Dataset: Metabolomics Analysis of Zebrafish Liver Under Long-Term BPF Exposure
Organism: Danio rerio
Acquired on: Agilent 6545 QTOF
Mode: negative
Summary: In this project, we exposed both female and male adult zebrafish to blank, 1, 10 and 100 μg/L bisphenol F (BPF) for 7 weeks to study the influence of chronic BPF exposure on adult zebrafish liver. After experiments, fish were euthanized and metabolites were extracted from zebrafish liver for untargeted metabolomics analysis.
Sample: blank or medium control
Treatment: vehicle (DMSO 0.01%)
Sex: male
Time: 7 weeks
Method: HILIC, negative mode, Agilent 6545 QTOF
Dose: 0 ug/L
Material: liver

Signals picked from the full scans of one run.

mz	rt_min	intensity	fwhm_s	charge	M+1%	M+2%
916.6	1.08	4.0e2	6	-	-	-
392.2	1.08	3.9e2	8	-	-	-
527.3	1.14	3.8e2	17	-	-	-
361.2	1.16	4.0e2	5	-	-	-
458.2	1.16	3.7e2	5	-	-	-
801.6	1.18	4.1e2	6	-	-	-
93.0	1.19	3.4e2	25	-	-	-
222.1	1.21	3.3e2	4	-	-	-
966.0	1.24	2.7e2	12	-	-	-
173.0	1.34	3.4e2	6	-	-	-
154.9	1.36	4.5e2	13	-	-	-
208.9	1.36	4.0e2	20	-	-	-
214.0	1.36	3.7e2	6	-	-	-
783.2	1.39	4.4e2	11	-	-	-
107.9	1.44	3.8e2	14	-	-	-
499.3	1.46	3.7e2	15	-	-	-
553.3	1.48	2.7e2	6	-	-	-
346.9	1.51	3.6e2	13	-	-	-
194.9	1.53	2.9e2	17	-	-	-
109.0	1.53	2.8e2	13	-	-	-
196.9	1.53	2.7e2	6	-	-	-
75.0	1.61	3.0e2	9	-	-	-
284.3	1.61	2.7e2	10	-	-	-
256.2	1.66	3.3e2	10	-	-	-
885.5	1.69	3.7e2	11	-	-	-
834.5	1.69	3.6e2	11	-	-	-
892.6	1.69	3.4e2	10	-	-	-
850.6	1.69	3.2e2	8	-	-	-
256.2	1.71	4.5e2	38	-	-	-
790.5	1.71	4.0e2	10	-	-	-
213.0	1.71	3.8e2	12	-	-	-
883.5	1.71	3.6e2	10	-	-	-
261.0	1.71	3.5e2	5	-	-	-
265.1	1.71	3.4e2	11	-	-	-
966.0	1.74	2.9e2	21	-	-	-
381.2	1.77	4.0e2	11	-	-	-
208.1	1.77	4.0e2	10	-	-	-
150.0	1.82	3.7e2	16	-	-	-
93.0	1.86	3.1e2	7	-	-	-
519.3	1.89	3.0e2	4	-	-	-
